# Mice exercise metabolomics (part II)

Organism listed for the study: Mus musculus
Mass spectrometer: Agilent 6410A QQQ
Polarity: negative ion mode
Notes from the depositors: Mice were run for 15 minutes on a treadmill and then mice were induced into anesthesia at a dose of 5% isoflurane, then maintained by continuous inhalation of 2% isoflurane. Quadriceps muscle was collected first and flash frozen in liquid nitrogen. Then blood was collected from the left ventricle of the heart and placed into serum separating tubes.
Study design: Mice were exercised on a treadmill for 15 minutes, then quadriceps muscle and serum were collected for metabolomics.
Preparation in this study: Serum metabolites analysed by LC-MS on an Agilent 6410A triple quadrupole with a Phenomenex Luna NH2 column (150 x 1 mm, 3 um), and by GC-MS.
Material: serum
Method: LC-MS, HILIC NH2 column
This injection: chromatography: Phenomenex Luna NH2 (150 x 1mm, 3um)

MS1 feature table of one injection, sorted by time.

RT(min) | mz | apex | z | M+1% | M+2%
14.58 | 290.908 | 1.1e3 | - | - | -
14.58 | 176.046 | 9.9e2 | - | - | -
14.59 | 271.159 | 8.5e2 | - | - | -
14.59 | 199.172 | 6.5e2 | - | - | -
14.61 | 501.267 | 9.0e2 | - | - | -
14.61 | 172.833 | 8.9e2 | - | - | -
14.61 | 230.988 | 8.0e2 | - | - | -
14.63 | 540.058 | 1.0e3 | - | - | -
14.63 | 132.871 | 8.2e2 | - | - | -
14.63 | 332.918 | 7.7e2 | - | - | -
14.66 | 214.914 | 1.6e3 | - | - | -
14.69 | 311.905 | 9.3e2 | - | - | -
14.69 | 285.099 | 7.8e2 | - | - | -
14.69 | 201.804 | 7.0e2 | - | - | -
14.73 | 268.903 | 1.7e3 | - | - | -
14.73 | 461.270 | 8.4e2 | - | - | -
14.73 | 121.030 | 6.9e2 | - | - | -
14.74 | 211.933 | 1.0e3 | - | - | -
14.74 | 396.864 | 1.0e3 | - | - | -
14.74 | 327.017 | 8.0e2 | - | - | -
14.76 | 330.922 | 1.1e3 | - | - | -
14.76 | 270.899 | 9.5e2 | - | - | -
14.76 | 193.056 | 8.7e2 | - | - | -
14.78 | 214.916 | 1.8e3 | - | - | -
14.78 | 212.932 | 9.2e2 | - | - | -
14.78 | 257.926 | 7.6e2 | - | - | -
14.79 | 314.908 | 1.1e3 | - | - | -
14.83 | 289.908 | 1.2e3 | - | - | -
14.83 | 270.937 | 1.0e3 | - | - | -
14.83 | 208.074 | 7.8e2 | - | - | -
14.83 | 299.822 | 7.5e2 | - | - | -
14.83 | 168.836 | 7.3e2 | - | - | -
14.84 | 164.837 | 9.1e2 | - | - | -
14.84 | 345.090 | 6.9e2 | - | - | -
14.88 | 290.910 | 1.1e3 | - | - | -
14.89 | 314.911 | 1.1e3 | - | - | -
14.89 | 250.985 | 9.1e2 | - | - | -
14.89 | 121.033 | 8.6e2 | - | - | -
14.89 | 198.957 | 7.3e2 | - | - | -
14.91 | 345.095 | 6.7e2 | - | - | -
14.93 | 235.185 | 7.1e2 | - | - | -
14.93 | 209.068 | 6.7e2 | - | - | -
14.94 | 366.888 | 1.7e3 | - | - | -
14.94 | 311.910 | 1.0e3 | - | - | -
14.94 | 365.889 | 8.2e2 | - | - | -
14.96 | 433.297 | 1.2e3 | - | - | -
14.96 | 172.836 | 9.8e2 | - | - | -
14.96 | 489.278 | 9.2e2 | - | - | -
14.98 | 289.911 | 1.4e3 | - | - | -
14.98 | 880.025 | 7.6e2 | - | - | -
14.99 | 274.884 | 8.6e2 | - | - | -
15.01 | 164.838 | 9.7e2 | - | - | -
15.01 | 219.847 | 9.0e2 | - | - | -
15.03 | 325.024 | 1.6e3 | - | - | -
15.03 | 174.960 | 1.1e3 | - | - | -
15.04 | 193.057 | 9.0e2 | - | - | -
15.04 | 327.021 | 7.4e2 | - | - | -
15.06 | 314.907 | 1.2e3 | - | - | -
15.06 | 337.901 | 9.2e2 | - | - | -
15.06 | 396.864 | 8.2e2 | - | - | -
15.06 | 257.927 | 7.9e2 | - | - | -
15.08 | 209.070 | 8.0e2 | - | - | -
15.08 | 463.269 | 7.4e2 | - | - | -
15.08 | 169.837 | 6.6e2 | - | - | -
15.09 | 199.172 | 6.6e2 | - | - | -
15.11 | 330.921 | 1.6e3 | - | - | -
15.13 | 212.934 | 1.1e3 | - | - | -
15.13 | 211.937 | 9.7e2 | - | - | -
15.13 | 705.992 | 8.4e2 | - | - | -
15.13 | 195.038 | 8.2e2 | - | - | -
15.13 | 219.846 | 7.6e2 | - | - | -
15.14 | 209.937 | 2.2e3 | - | - | -
15.14 | 487.284 | 1.9e3 | 1 | 42 | -
15.16 | 195.904 | 7.7e2 | - | - | -
15.18 | 170.836 | 9.1e2 | - | - | -
15.19 | 635.359 | 9.7e2 | - | - | -
15.19 | 341.037 | 6.9e2 | - | - | -
15.21 | 176.047 | 1.1e3 | - | - | -
15.21 | 270.935 | 8.6e2 | - | - | -
15.23 | 271.159 | 9.1e2 | - | - | -
15.23 | 313.910 | 8.4e2 | - | - | -
15.23 | 365.888 | 6.5e2 | - | - | -
15.24 | 159.847 | 1.3e3 | - | - | -
15.24 | 489.282 | 1.2e3 | - | - | -
15.24 | 250.984 | 1.0e3 | - | - | -
15.24 | 212.931 | 8.4e2 | - | - | -
15.26 | 214.918 | 1.9e3 | - | - | -
15.26 | 503.283 | 1.1e3 | - | - | -
15.26 | 116.933 | 7.1e2 | - | - | -
15.28 | 283.266 | 1.9e3 | - | - | -
15.28 | 161.847 | 1.3e3 | - | - | -
15.29 | 396.867 | 1.1e3 | - | - | -
15.31 | 195.910 | 9.2e2 | - | - | -
15.33 | 274.882 | 9.1e2 | - | - | -
15.33 | 235.185 | 7.3e2 | - | - | -
15.34 | 173.960 | 1.2e3 | - | - | -
15.34 | 257.822 | 9.8e2 | - | - | -
15.36 | 198.957 | 9.3e2 | - | - | -
15.36 | 270.901 | 9.0e2 | - | - | -
15.36 | 444.240 | 8.5e2 | - | - | -
15.36 | 259.924 | 7.6e2 | - | - | -
15.38 | 268.906 | 1.6e3 | - | - | -
15.38 | 306.078 | 1.3e3 | - | - | -
15.38 | 370.871 | 6.6e2 | - | - | -
15.39 | 289.909 | 1.3e3 | - | - | -
15.39 | 211.934 | 1.0e3 | - | - | -
15.39 | 274.879 | 9.8e2 | - | - | -
15.39 | 132.870 | 7.7e2 | - | - | -
15.41 | 461.275 | 9.2e2 | - | - | -
15.43 | 176.046 | 8.6e2 | - | - | -
15.44 | 256.239 | 1.1e3 | - | - | -
15.46 | 198.955 | 8.9e2 | - | - | -
15.46 | 290.907 | 8.5e2 | - | - | -
15.48 | 195.035 | 1.0e3 | - | - | -
15.48 | 338.898 | 6.9e2 | - | - | -
15.49 | 365.892 | 8.5e2 | - | - | -
15.51 | 121.031 | 6.6e2 | - | - | -
15.53 | 161.844 | 1.1e3 | - | - | -
15.54 | 431.230 | 1.4e3 | - | - | -
15.54 | 311.913 | 1.0e3 | - | - | -
15.54 | 396.868 | 9.8e2 | - | - | -
15.54 | 417.211 | 8.3e2 | - | - | -
15.54 | 129.092 | 7.0e2 | - | - | -
15.56 | 274.053 | 1.0e3 | - | - | -
15.58 | 310.904 | 2.1e3 | - | - | -
15.58 | 343.213 | 1.3e3 | - | - | -
15.58 | 314.910 | 1.2e3 | - | - | -
15.58 | 195.908 | 8.7e2 | - | - | -
15.58 | 332.917 | 8.4e2 | - | - | -
15.58 | 477.267 | 7.4e2 | - | - | -
15.59 | 174.957 | 1.4e3 | - | - | -
15.59 | 212.935 | 8.7e2 | - | - | -
15.61 | 196.906 | 1.6e3 | - | - | -
15.61 | 289.911 | 1.3e3 | - | - | -
15.61 | 488.964 | 7.2e2 | - | - | -
15.61 | 176.898 | 7.0e2 | - | - | -
15.64 | 268.903 | 1.6e3 | - | - | -
15.64 | 330.972 | 7.5e2 | - | - | -
15.64 | 116.932 | 6.5e2 | - | - | -
15.66 | 315.185 | 1.8e3 | - | - | -
15.66 | 330.925 | 1.4e3 | 1 | 24 | -
15.66 | 438.970 | 1.1e3 | - | - | -
15.66 | 171.142 | 9.9e2 | - | - | -
15.66 | 255.824 | 9.3e2 | - | - | -
15.66 | 271.163 | 6.7e2 | - | - | -
15.68 | 211.934 | 1.3e3 | - | - | -
15.68 | 257.927 | 1.1e3 | - | - | -
15.69 | 209.939 | 1.9e3 | - | - | -
15.69 | 461.271 | 1.0e3 | - | - | -
15.69 | 273.888 | 8.8e2 | - | - | -
15.69 | 501.265 | 8.7e2 | - | - | -
15.69 | 351.185 | 7.8e2 | - | - | -
15.71 | 325.025 | 1.2e3 | - | - | -
15.71 | 297.824 | 1.1e3 | - | - | -
15.74 | 160.842 | 2.0e3 | - | - | -
15.74 | 388.969 | 1.5e3 | - | - | -
15.74 | 171.138 | 1.4e3 | - | - | -
15.74 | 449.291 | 6.8e2 | - | - | -
15.76 | 199.806 | 1.6e3 | - | - | -
15.76 | 311.908 | 1.1e3 | - | - | -
15.76 | 337.900 | 9.8e2 | - | - | -
15.78 | 209.936 | 1.8e3 | - | - | -
15.78 | 196.906 | 1.6e3 | - | - | -
15.78 | 261.058 | 1.1e3 | - | - | -
15.78 | 285.103 | 9.9e2 | - | - | -
15.78 | 290.909 | 9.7e2 | - | - | -
15.79 | 214.915 | 2.0e3 | - | - | -
15.79 | 136.895 | 1.9e3 | - | - | -
15.79 | 365.889 | 8.5e2 | - | - | -
15.79 | 161.843 | 7.8e2 | - | - | -
15.79 | 219.849 | 7.2e2 | - | - | -
15.79 | 259.118 | 6.7e2 | - | - | -
15.81 | 121.032 | 6.9e2 | - | - | -
15.83 | 116.930 | 9.5e2 | - | - | -
15.83 | 352.856 | 6.8e2 | - | - | -
15.86 | 160.846 | 2.2e3 | - | - | -
15.86 | 313.904 | 7.7e2 | - | - | -
15.86 | 299.820 | 7.5e2 | - | - | -
15.88 | 329.031 | 1.3e3 | - | - | -
15.88 | 143.109 | 1.2e3 | - | - | -
15.88 | 135.898 | 8.1e2 | - | - | -
15.89 | 157.125 | 2.2e3 | - | - | -
15.89 | 310.902 | 1.6e3 | - | - | -
15.89 | 339.035 | 8.6e2 | - | - | -
15.89 | 208.073 | 7.7e2 | - | - | -
15.89 | 259.924 | 7.1e2 | - | - | -
15.89 | 230.987 | 6.5e2 | - | - | -
15.91 | 162.841 | 2.0e3 | - | - | -
15.91 | 338.972 | 1.2e3 | - | - | -
15.91 | 256.240 | 8.0e2 | - | - | -
15.91 | 198.960 | 6.7e2 | - | - | -
15.93 | 214.918 | 1.3e3 | - | - | -
15.93 | 325.022 | 1.1e3 | - | - | -
15.93 | 325.170 | 1.0e3 | - | - | -
15.93 | 396.863 | 8.8e2 | - | - | -
15.93 | 235.183 | 7.4e2 | - | - | -
15.94 | 160.844 | 2.1e3 | - | - | -
15.94 | 136.938 | 1.6e3 | - | - | -
15.94 | 176.897 | 1.1e3 | - | - | -
15.94 | 335.905 | 9.3e2 | - | - | -
